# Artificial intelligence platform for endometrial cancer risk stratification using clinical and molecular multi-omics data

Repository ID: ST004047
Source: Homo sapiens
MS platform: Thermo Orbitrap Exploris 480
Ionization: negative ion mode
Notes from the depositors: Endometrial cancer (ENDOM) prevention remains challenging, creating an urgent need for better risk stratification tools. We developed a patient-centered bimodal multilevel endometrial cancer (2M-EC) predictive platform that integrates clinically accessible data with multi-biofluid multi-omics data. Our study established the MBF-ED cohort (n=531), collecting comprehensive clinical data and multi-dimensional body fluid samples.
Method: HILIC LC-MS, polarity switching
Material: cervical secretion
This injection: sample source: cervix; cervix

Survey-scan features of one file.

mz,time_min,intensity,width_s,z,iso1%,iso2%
670.837,5.99,3.8e5,11,-,-,-
376.906,5.99,3.4e5,36,-,-,-
572.860,5.99,2.6e5,32,-,-,-
474.883,5.99,2.2e5,29,-,-,-
726.804,5.99,1.5e5,25,-,-,-
202.083,5.99,1.4e5,7,-,-,-
574.859,5.99,1.1e5,30,-,-,-
503.196,6.00,1.8e6,17,1,23,58
246.110,6.00,4.3e5,6,-,-,-
563.217,6.00,3.6e5,16,1,29,68
507.190,6.00,2.0e5,16,-,-,-
768.814,6.00,1.8e5,11,-,-,-
672.836,6.00,1.4e5,30,-,-,-
173.003,6.00,1.4e5,5,-,-,-
227.067,6.00,1.3e5,13,-,-,-
824.780,6.00,1.3e5,16,-,-,-
128.035,6.01,8.3e5,5,-,-,-
294.903,6.01,7.0e5,24,-,-,-
112.015,6.01,2.2e5,23,-,-,-
154.037,6.01,2.1e5,25,-,-,-
159.030,6.01,1.9e5,20,-,-,-
506.889,6.01,1.7e5,23,-,-,-
151.007,6.01,1.7e5,15,-,-,-
182.046,6.01,1.1e5,33,-,-,-
588.834,6.02,5.3e5,22,1,13,45
490.857,6.02,4.0e5,22,1,13,40
173.082,6.02,3.2e5,5,-,-,-
824.724,6.02,1.6e5,13,-,-,-
744.776,6.02,1.5e5,11,-,-,-
726.746,6.02,1.3e5,18,-,-,-
162.031,6.02,1.1e5,21,-,-,-
352.945,6.02,1.1e5,24,-,-,-
236.861,6.04,7.4e5,21,-,-,-
392.880,6.04,7.3e5,25,-,-,-
644.801,6.04,1.7e5,19,-,-,-
742.778,6.04,1.7e5,19,-,-,-
238.859,6.04,1.7e5,20,-,-,-
546.824,6.04,1.6e5,19,-,-,-
808.749,6.04,1.2e5,13,-,-,-
784.788,6.05,2.0e5,20,-,-,-
408.912,6.05,1.8e5,22,-,-,-
604.866,6.05,1.3e5,23,-,-,-
166.062,6.05,1.3e5,27,-,-,-
191.067,6.06,2.3e5,5,-,-,-
448.847,6.06,1.5e5,19,-,-,-
628.827,6.06,1.2e5,21,-,-,-
165.041,6.07,2.2e6,13,1,6,-
286.060,6.07,1.2e6,5,1,9,-
74.025,6.07,6.5e5,9,-,-,-
166.018,6.07,6.0e5,5,-,-,-
130.051,6.07,5.4e5,7,-,-,-
350.870,6.07,3.7e5,23,-,-,-
394.878,6.07,2.5e5,21,-,-,-
186.018,6.07,1.6e5,9,-,-,-
297.086,6.07,1.2e5,7,-,-,-
116.929,6.08,7.0e5,5,-,-,-
87.009,6.08,5.9e5,27,-,-,-
180.991,6.08,5.9e5,11,-,-,-
259.130,6.08,5.4e5,7,1,10,-
686.811,6.08,4.7e5,21,-,-,-
111.031,6.08,2.8e5,25,-,-,-
384.037,6.08,1.7e5,5,-,-,-
521.102,6.08,1.4e5,11,-,-,-
786.788,6.08,1.3e5,10,-,-,-
73.030,6.09,6.8e5,15,-,-,-
296.901,6.09,1.7e5,21,-,-,-
108.013,6.09,1.7e5,7,-,-,-
118.051,6.10,6.2e5,2,-,-,-
131.046,6.10,1.5e5,13,-,-,-
158.989,6.11,6.8e5,24,-,-,-
252.893,6.11,3.4e5,21,-,-,-
334.156,6.11,2.8e5,19,-,-,-
688.810,6.11,2.5e5,22,-,-,-
114.980,6.11,2.3e5,24,-,-,-
175.025,6.11,1.9e5,7,-,-,-
163.025,6.11,1.8e5,48,-,-,-
251.071,6.11,1.5e5,5,-,-,-
840.754,6.11,1.4e5,19,-,-,-
182.970,6.11,1.2e5,5,-,-,-
145.014,6.12,5.5e5,6,-,-,-
155.046,6.12,1.4e5,30,-,-,-
157.994,6.14,4.1e5,22,-,-,-
334.838,6.14,2.8e5,19,-,-,-
363.972,6.15,1.5e5,8,-,-,-
128.035,6.16,6.7e5,11,-,-,-
757.859,6.16,1.1e5,7,-,-,-
337.078,6.17,8.3e5,5,1,12,-
112.052,6.17,4.0e5,28,-,-,-
241.094,6.17,3.9e5,5,-,-,-
168.018,6.17,3.7e5,7,-,-,-
211.109,6.17,2.9e5,33,-,-,-
218.078,6.17,1.8e5,6,-,-,-
219.003,6.17,1.7e5,9,-,-,-
216.028,6.17,1.3e5,9,-,-,-
231.014,6.17,1.1e5,7,-,-,-
187.109,6.18,5.7e5,7,1,11,-
622.254,6.18,2.4e5,8,1,33,71
74.025,6.19,1.5e6,10,1,3,-
130.062,6.19,7.2e5,7,-,-,-
228.039,6.19,4.0e5,7,-,-,-
